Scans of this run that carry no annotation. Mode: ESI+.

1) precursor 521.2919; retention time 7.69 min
**low, below 10%** 154.082 / 437.227 / 70.069 / 387.166 / 265.142 / 129.070
**mid, 10-30%** 144.100 / 279.094
**high, 30-70%** 243.172
**top, above 70% of base peak** 267.170 / 277.118

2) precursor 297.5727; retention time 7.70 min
**low, below 10%** 203.008 / 154.069 / 250.966 / 120.084 / 202.995 / 103.046
**mid, 10-30%** 249.990 / 73.048 / 248.982 / 192.979 / 205.015 / 133.013 / 209.067 / 266.010 / 181.073 / 179.000
**high, 30-70%** 248.992 / 191.003 / 282.053 / 207.034
**top, above 70% of base peak** 281.051 / 265.022

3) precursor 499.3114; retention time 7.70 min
**low, below 10%** 245.093 / 209.089 / 132.101 / 277.113 / 243.163
**mid, 10-30%** 86.096 / 144.105
**top, above 70% of base peak** 245.183

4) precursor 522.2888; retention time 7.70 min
**mid, 10-30%** 120.078 / 268.171 / 278.121 / 378.167 / 263.107 / 243.175 / 213.083 / 144.106 / 357.144 / 220.065 / 456.184 / 456.156 / 388.155 / 345.137 / 438.169
**high, 30-70%** 277.122 / 192.067 / 166.086 / 321.113 / 277.108 / 468.171
**top, above 70% of base peak** 486.194

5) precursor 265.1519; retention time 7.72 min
**mid, 10-30%** 84.963
**high, 30-70%** 120.079
**top, above 70% of base peak** 139.999 / 120.088

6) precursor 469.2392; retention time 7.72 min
**mid, 10-30%** 433.196 / 186.084 / 169.101 / 142.092 / 136.077 / 433.157 / 55.059
**high, 30-70%** 86.099 / 425.205 / 223.110 / 187.119 / 175.117 / 221.075
**top, above 70% of base peak** 187.104

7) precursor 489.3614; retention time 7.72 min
**low, below 10%** 244.183 / 202.126
**mid, 10-30%** 243.169
**high, 30-70%** 86.098
**top, above 70% of base peak** 245.188

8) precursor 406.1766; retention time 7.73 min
**mid, 10-30%** 212.090 / 207.027 / 148.065 / 195.080 / 240.099 / 130.072 / 186.090 / 148.053 / 213.092 / 278.125 / 72.081 / 102.057 / 158.090
**high, 30-70%** 85.049 / 121.084 / 370.223 / 129.065 / 231.105 / 167.083 / 196.084
**top, above 70% of base peak** 120.079 / 84.047

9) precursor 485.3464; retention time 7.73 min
**low, below 10%** 70.065
**mid, 10-30%** 243.177 / 231.080 / 72.080
**high, 30-70%** 243.163
**top, above 70% of base peak** 144.102

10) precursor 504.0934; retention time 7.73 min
**low, below 10%** 167.973 / 137.981 / 414.086
**mid, 10-30%** 192.070
**high, 30-70%** 210.979
**top, above 70% of base peak** 260.056

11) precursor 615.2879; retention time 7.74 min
**low, below 10%** 373.168 / 355.173 / 173.056 / 145.060 / 245.180
**mid, 10-30%** 401.160 / 302.099 / 245.193 / 373.179 / 274.108 / 615.280
**top, above 70% of base peak** 215.137

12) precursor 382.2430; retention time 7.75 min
**low, below 10%** 166.066
**mid, 10-30%** 223.158 / 285.126 / 160.082 / 166.053 / 91.053 / 87.055
**high, 30-70%** 178.089 / 110.073 / 136.076
**top, above 70% of base peak** 223.105 / 251.154

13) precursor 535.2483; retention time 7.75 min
**low, below 10%** 203.052 / 293.114 / 121.998 / 481.288 / 151.016 / 144.104
**mid, 10-30%** 443.111 / 443.129 / 278.050
**top, above 70% of base peak** 535.252

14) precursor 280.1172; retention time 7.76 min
**low, below 10%** 65.038 / 63.026
**mid, 10-30%** 149.060 / 121.027 / 89.037 / 106.042
**high, 30-70%** 177.053 / 117.032
**top, above 70% of base peak** 150.026 / 149.020 / 145.029

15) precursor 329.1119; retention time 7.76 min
**low, below 10%** 70.074 / 70.064 / 175.002
**mid, 10-30%** 154.058 / 153.024
**top, above 70% of base peak** 329.115 / 98.984

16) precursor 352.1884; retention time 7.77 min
**low, below 10%** 181.096
**mid, 10-30%** 136.073 / 211.018
**high, 30-70%** 311.081 / 311.060 / 208.998
**top, above 70% of base peak** 267.078

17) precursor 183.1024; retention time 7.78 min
**low, below 10%** 96.937 / 57.073 / 129.052 / 181.066 / 67.940
**mid, 10-30%** 100.932 / 168.068 / 98.981 / 105.031 / 77.041 / 115.051 / 141.960 / 70.069
**high, 30-70%** 97.972 / 55.938
**top, above 70% of base peak** 56.945

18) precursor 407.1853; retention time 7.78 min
**low, below 10%** 240.095 / 371.231 / 168.092 / 167.000 / 84.045 / 122.085 / 129.062 / 86.094
**mid, 10-30%** 323.202 / 232.113
**top, above 70% of base peak** 407.190

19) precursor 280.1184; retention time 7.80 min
**low, below 10%** 117.030 / 93.038 / 201.051
**mid, 10-30%** 117.036 / 89.041 / 121.028 / 202.049 / 122.033 / 149.059
**high, 30-70%** 177.055 / 145.026
**top, above 70% of base peak** 149.022 / 150.025

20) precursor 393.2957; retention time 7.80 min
**low, below 10%** 211.016 / 86.096 / 151.038 / 347.070 / 235.143
**mid, 10-30%** 357.212 / 149.025 / 230.139 / 291.045 / 281.177 / 273.067 / 265.143 / 309.197 / 158.094 / 237.027 / 352.074 / 150.027
**high, 30-70%** 309.166 / 182.955
**top, above 70% of base peak** 267.068 / 311.070

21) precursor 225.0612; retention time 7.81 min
**low, below 10%** 207.025 / 192.005 / 162.948 / 132.999 / 192.966 / 183.106 / 164.979
**mid, 10-30%** 165.912 / 191.007
**high, 30-70%** 209.029
**top, above 70% of base peak** 193.000

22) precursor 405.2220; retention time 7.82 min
**mid, 10-30%** 321.195 / 231.109 / 277.115 / 369.214 / 388.147 / 144.097 / 321.181 / 369.181 / 231.122 / 369.195 / 277.124 / 186.094 / 387.216
**high, 30-70%** 166.085 / 129.068 / 216.123 / 212.104 / 240.099 / 351.189 / 195.081
**top, above 70% of base peak** 120.082 / 84.046

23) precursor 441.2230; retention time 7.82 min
**low, below 10%** 264.113 / 246.114 / 132.083 / 70.068 / 171.077 / 144.080 / 117.068
**mid, 10-30%** 156.885 / 279.169 / 120.085 / 231.063 / 228.106 / 311.185
**high, 30-70%** 405.185 / 395.010 / 405.208
**top, above 70% of base peak** 357.183

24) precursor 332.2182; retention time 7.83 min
**low, below 10%** 55.058 / 181.047 / 215.144 / 138.090 / 132.104 / 197.126 / 57.037
**mid, 10-30%** 74.061 / 155.121 / 187.146 / 86.099 / 177.992
**high, 30-70%** 72.083 / 173.128 / 128.109 / 201.126
**top, above 70% of base peak** 233.150

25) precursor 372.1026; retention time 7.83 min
**low, below 10%** 74.048 / 223.937 / 133.009 / 250.976 / 286.025 / 269.972 / 207.032 / 111.048 / 225.994
**mid, 10-30%** 73.047 / 266.019 / 282.052 / 250.964 / 248.985 / 222.941 / 265.021 / 249.994 / 207.994
**high, 30-70%** 251.969 / 356.067 / 266.996
**top, above 70% of base peak** 268.000

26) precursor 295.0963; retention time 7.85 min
**low, below 10%** 124.009
**mid, 10-30%** 217.062 / 193.029
**high, 30-70%** 84.960
**top, above 70% of base peak** 249.093 / 295.097 / 267.100

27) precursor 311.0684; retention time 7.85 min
**low, below 10%** 86.951 / 183.094 / 96.047 / 70.067 / 73.046
**mid, 10-30%** 221.082 / 209.001 / 267.012 / 265.055 / 123.984 / 165.130 / 267.063 / 130.995 / 125.999 / 266.235
**high, 30-70%** 208.985 / 311.067
**top, above 70% of base peak** 267.081 / 211.015

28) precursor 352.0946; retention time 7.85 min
**low, below 10%** 153.995 / 265.071 / 136.076 / 181.004 / 91.055 / 126.000 / 209.038 / 237.027 / 123.984 / 227.011 / 193.134 / 166.993 / 224.994
**high, 30-70%** 211.015 / 209.002
**top, above 70% of base peak** 267.079 / 311.069

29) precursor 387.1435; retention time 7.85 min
**low, below 10%** 112.990 / 56.967 / 249.088 / 84.963 / 121.081
**mid, 10-30%** 82.982 / 120.079 / 323.099
**high, 30-70%** 177.005
**top, above 70% of base peak** 131.001

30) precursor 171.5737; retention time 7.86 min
**low, below 10%** 88.905
**mid, 10-30%** 56.965 / 112.956 / 84.957 / 70.065
**high, 30-70%** 71.932 / 89.942
**top, above 70% of base peak** 72.940

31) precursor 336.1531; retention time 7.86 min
**low, below 10%** 313.111 / 277.090 / 124.008 / 247.074 / 224.014
**high, 30-70%** 84.962 / 267.106
**top, above 70% of base peak** 295.098 / 249.090

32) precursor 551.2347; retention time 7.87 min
**low, below 10%** 211.133 / 510.161 / 505.260 / 234.940
**mid, 10-30%** 329.024 / 267.100 / 211.144 / 327.138 / 313.122 / 273.132 / 505.200 / 229.045 / 301.138 / 287.171 / 533.182 / 210.949
**high, 30-70%** 341.046 / 505.230 / 551.238
**top, above 70% of base peak** 295.099 / 249.090 / 341.092

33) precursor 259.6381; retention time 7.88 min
**low, below 10%** 147.019 / 136.005 / 98.971 / 81.959 / 153.025 / 70.064
**mid, 10-30%** 205.104
**top, above 70% of base peak** 249.088

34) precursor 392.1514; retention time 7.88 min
**low, below 10%** 266.068 / 141.958 / 157.087
**mid, 10-30%** 198.973 / 281.103
**high, 30-70%** 150.025
**top, above 70% of base peak** 149.022

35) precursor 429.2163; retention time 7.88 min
**low, below 10%** 143.037 / 129.099 / 203.089 / 347.056 / 84.078 / 201.116 / 316.124 / 309.187 / 267.177 / 219.046
**mid, 10-30%** 199.168 / 86.097 / 314.209 / 70.068 / 203.103 / 411.219
**high, 30-70%** 211.138 / 311.060
**top, above 70% of base peak** 429.219

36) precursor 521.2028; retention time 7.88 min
**low, below 10%** 493.213 / 408.227 / 208.996 / 521.198 / 475.232 / 263.051 / 126.000 / 265.060 / 265.073
**mid, 10-30%** 211.017 / 243.174 / 328.989 / 311.183
**high, 30-70%** 311.066 / 267.080
**top, above 70% of base peak** 475.197

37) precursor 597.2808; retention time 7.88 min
**low, below 10%** 249.101 / 387.099 / 193.131
**mid, 10-30%** 387.159 / 131.001 / 387.075 / 387.140 / 341.124
**top, above 70% of base peak** 177.006

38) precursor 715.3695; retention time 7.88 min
**low, below 10%** 417.162 / 267.108
**mid, 10-30%** 313.108 / 249.091 / 505.199 / 315.122
**top, above 70% of base peak** 295.095 / 505.236

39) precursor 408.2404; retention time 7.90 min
**low, below 10%** 211.106 / 295.099 / 231.129 / 135.081 / 211.119 / 211.138
**mid, 10-30%** 372.209 / 231.145 / 323.198 / 372.223 / 86.099 / 213.138 / 164.109 / 246.183 / 245.187 / 165.104 / 230.129 / 326.211 / 324.171 / 197.145
**high, 30-70%** 354.211
**top, above 70% of base peak** 324.197

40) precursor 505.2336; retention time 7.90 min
**low, below 10%** 84.959
**mid, 10-30%** 267.104 / 505.229 / 315.120 / 313.098 / 313.107
**high, 30-70%** 249.094
**top, above 70% of base peak** 295.097

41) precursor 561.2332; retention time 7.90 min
**low, below 10%** 525.284 / 477.271 / 367.091 / 287.077 / 186.971
**mid, 10-30%** 311.082 / 198.972 / 515.225 / 351.109 / 337.094 / 543.210 / 427.108 / 186.979 / 305.063
**high, 30-70%** 515.194 / 216.984 / 561.240 / 325.086 / 337.083 / 333.090
**top, above 70% of base peak** 409.100 / 351.074

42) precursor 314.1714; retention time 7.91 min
**low, below 10%** 193.135 / 160.052 / 142.033 / 84.049
**mid, 10-30%** 86.096 / 160.037 / 296.144 / 255.116 / 211.143 / 200.864 / 142.021 / 143.022 / 86.100
**high, 30-70%** 158.120
**top, above 70% of base peak** 273.133

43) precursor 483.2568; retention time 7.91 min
**low, below 10%** 273.120 / 346.139 / 284.093
**mid, 10-30%** 273.137 / 352.164 / 227.114
**high, 30-70%** 483.252
**top, above 70% of base peak** 465.250

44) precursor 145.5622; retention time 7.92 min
**low, below 10%** 72.934 / 56.968 / 53.043 / 104.005 / 81.041
**mid, 10-30%** 68.052 / 67.056 / 65.967 / 59.935 / 72.940
**high, 30-70%** 82.065 / 71.952 / 60.994
**top, above 70% of base peak** 62.983

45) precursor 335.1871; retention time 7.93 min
**low, below 10%** 84.959 / 152.989 / 104.062
**mid, 10-30%** 182.991 / 289.125 / 201.004 / 149.024
**high, 30-70%** 124.990 / 170.991 / 110.977 / 144.979 / 120.086
**top, above 70% of base peak** 98.975

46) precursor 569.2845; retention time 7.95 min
**low, below 10%** 215.124 / 371.208 / 319.136 / 551.302 / 389.230
**mid, 10-30%** 164.102 / 435.231 / 569.280 / 551.276 / 353.207 / 220.060 / 212.131
**high, 30-70%** 215.137 / 371.221 / 192.068
**top, above 70% of base peak** 323.201

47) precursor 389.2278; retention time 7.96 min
**low, below 10%** 356.084 / 111.039 / 223.071 / 158.100
**mid, 10-30%** 73.048 / 356.099 / 173.135 / 282.058 / 212.138 / 323.207
**high, 30-70%** 323.197 / 207.036
**top, above 70% of base peak** 267.991 / 356.061

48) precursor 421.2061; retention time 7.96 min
**low, below 10%** 131.081 / 187.133 / 211.146
**mid, 10-30%** 211.153 / 70.070 / 322.173 / 217.128
**top, above 70% of base peak** 263.139

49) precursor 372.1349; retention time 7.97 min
**low, below 10%** 355.121 / 149.044 / 282.054 / 206.021 / 133.013 / 98.983 / 250.971 / 356.088 / 190.997 / 178.968 / 281.057 / 70.062 / 268.970
**mid, 10-30%** 356.057 / 266.020 / 179.965 / 207.027
**high, 30-70%** 251.967 / 249.990 / 266.997 / 73.048
**top, above 70% of base peak** 267.993

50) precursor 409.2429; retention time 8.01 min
**low, below 10%** 323.203 / 323.178 / 194.121 / 120.085 / 84.045
**mid, 10-30%** 232.146 / 86.097 / 355.201
**high, 30-70%** 391.219 / 373.217
**top, above 70% of base peak** 325.191

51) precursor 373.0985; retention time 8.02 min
**low, below 10%** 265.013 / 250.957 / 224.937 / 211.147 / 207.019 / 180.962 / 283.060 / 97.030 / 355.089
**mid, 10-30%** 73.047 / 309.177 / 283.037 / 319.158 / 250.983 / 270.975 / 268.002 / 251.976 / 183.142
**high, 30-70%** 252.969 / 267.004 / 357.063
**top, above 70% of base peak** 268.999

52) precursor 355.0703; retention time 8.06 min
**low, below 10%** 130.997
**mid, 10-30%** 168.082 / 242.105 / 337.186
**high, 30-70%** 309.170 / 266.989 / 212.131 / 250.969 / 337.198 / 70.068
**top, above 70% of base peak** 211.138 / 319.165

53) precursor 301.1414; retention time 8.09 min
**low, below 10%** 134.949 / 96.047 / 207.090 / 84.051 / 235.080 / 219.096
**mid, 10-30%** 193.078 / 236.095 / 140.055 / 209.121 / 209.135 / 144.093 / 144.103 / 140.047
**high, 30-70%** 167.058 / 211.088 / 247.084 / 88.042 / 239.075
**top, above 70% of base peak** 283.109 / 301.141

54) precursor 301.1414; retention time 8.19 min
**low, below 10%** 140.055
**mid, 10-30%** 167.069 / 193.081 / 239.083 / 167.054 / 195.056 / 142.119 / 70.063 / 247.083 / 211.081 / 144.104 / 223.086
**high, 30-70%** 211.088 / 235.088 / 265.088 / 206.078
**top, above 70% of base peak** 283.105

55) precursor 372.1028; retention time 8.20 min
**low, below 10%** 149.039 / 286.014 / 268.981 / 267.130 / 265.022 / 208.036
**mid, 10-30%** 251.958 / 73.048 / 74.052 / 249.986 / 251.976 / 178.966 / 250.965 / 281.052 / 207.997 / 266.021 / 223.935 / 147.058
**high, 30-70%** 356.073 / 266.996 / 282.051
**top, above 70% of base peak** 268.000

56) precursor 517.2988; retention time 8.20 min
**low, below 10%** 171.108 / 399.217 / 240.130 / 330.164 / 199.067 / 499.259
**mid, 10-30%** 387.183 / 499.296 / 499.278 / 228.140 / 175.077 / 143.118 / 130.050 / 285.155 / 386.192 / 284.208
**high, 30-70%** 86.098 / 217.084 / 216.099 / 234.105 / 398.238
**top, above 70% of base peak** 517.297

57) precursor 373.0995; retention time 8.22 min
**low, below 10%** 250.959 / 268.014 / 140.914 / 205.017 / 75.044 / 74.045 / 86.099 / 283.053 / 283.040 / 223.939
**mid, 10-30%** 250.985 / 209.030 / 251.973 / 357.083 / 287.019 / 281.044 / 270.981
**high, 30-70%** 267.005 / 73.048 / 357.064
**top, above 70% of base peak** 269.000 / 252.966

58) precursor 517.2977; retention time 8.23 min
**low, below 10%** 130.049 / 284.205 / 471.279 / 347.196 / 200.144 / 499.302 / 499.292
**mid, 10-30%** 216.098 / 499.275 / 482.264 / 387.183 / 217.082 / 171.111 / 228.133 / 199.070 / 200.051 / 500.286 / 143.120
**high, 30-70%** 398.239 / 86.098 / 234.112
**top, above 70% of base peak** 517.295

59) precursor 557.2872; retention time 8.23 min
**low, below 10%** 394.160 / 86.099
**mid, 10-30%** 390.177 / 279.179 / 55.061 / 213.166
**high, 30-70%** 185.161 / 327.112
**top, above 70% of base peak** 557.282

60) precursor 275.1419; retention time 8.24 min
**low, below 10%** 161.059
**mid, 10-30%** 182.915 / 275.145 / 178.086
**high, 30-70%** 202.048 / 192.929
**top, above 70% of base peak** 70.067

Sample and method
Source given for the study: vinegar
MS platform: Agilent 5977B,  TripleTOF5600
Material: commercial vinegar
Title: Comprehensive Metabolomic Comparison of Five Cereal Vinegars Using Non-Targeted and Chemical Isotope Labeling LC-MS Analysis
